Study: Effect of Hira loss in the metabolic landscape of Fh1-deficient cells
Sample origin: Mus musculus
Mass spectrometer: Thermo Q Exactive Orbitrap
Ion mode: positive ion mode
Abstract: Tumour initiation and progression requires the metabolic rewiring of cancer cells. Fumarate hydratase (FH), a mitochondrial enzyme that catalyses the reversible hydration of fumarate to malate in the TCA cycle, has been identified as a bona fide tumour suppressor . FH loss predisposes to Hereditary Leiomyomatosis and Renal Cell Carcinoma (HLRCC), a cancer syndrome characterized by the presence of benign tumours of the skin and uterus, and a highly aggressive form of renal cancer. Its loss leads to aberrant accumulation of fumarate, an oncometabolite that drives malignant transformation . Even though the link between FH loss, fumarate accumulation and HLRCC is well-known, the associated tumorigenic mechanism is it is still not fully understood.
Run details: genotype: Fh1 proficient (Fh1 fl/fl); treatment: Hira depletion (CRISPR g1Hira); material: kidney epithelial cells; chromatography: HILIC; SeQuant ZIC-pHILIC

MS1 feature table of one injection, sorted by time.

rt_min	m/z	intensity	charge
20.51	656.251	1.4e6	-
20.51	323.174	6.9e5	1
20.53	270.148	1.2e6	1
20.53	257.152	7.3e5	-
20.53	428.275	3.7e5	-
20.53	425.177	3.0e5	-
20.53	212.075	2.7e5	-
20.53	212.131	2.5e5	-
20.55	372.065	7.4e5	-
20.55	424.186	5.6e5	-
20.55	117.091	2.4e5	-
20.57	212.077	5.4e5	-
20.57	657.254	3.1e5	-
20.57	139.015	2.3e5	-
20.59	74.097	1.4e6	-
20.59	374.062	6.0e5	-
20.59	243.137	3.3e5	-
20.59	300.645	2.5e5	-
20.59	271.143	2.1e5	-
20.61	212.081	8.3e5	-
20.63	550.708	2.4e5	-
20.65	339.620	4.8e5	-
20.67	399.144	3.1e5	-
20.67	130.050	2.2e5	-
20.67	831.277	2.1e5	-
20.69	83.060	2.1e6	-
20.69	114.091	1.5e6	-
20.69	315.158	1.4e6	1
20.69	144.065	4.7e5	-
20.69	72.081	3.1e5	-
20.69	155.081	2.3e5	-
20.69	90.055	2.2e5	-
20.69	176.989	2.1e5	-
20.71	88.076	2.0e6	1
20.71	346.031	9.9e5	-
20.71	143.040	9.1e5	-
20.71	168.069	4.8e5	-
20.71	251.054	3.6e5	-
20.71	236.112	3.4e5	-
20.71	141.066	3.2e5	-
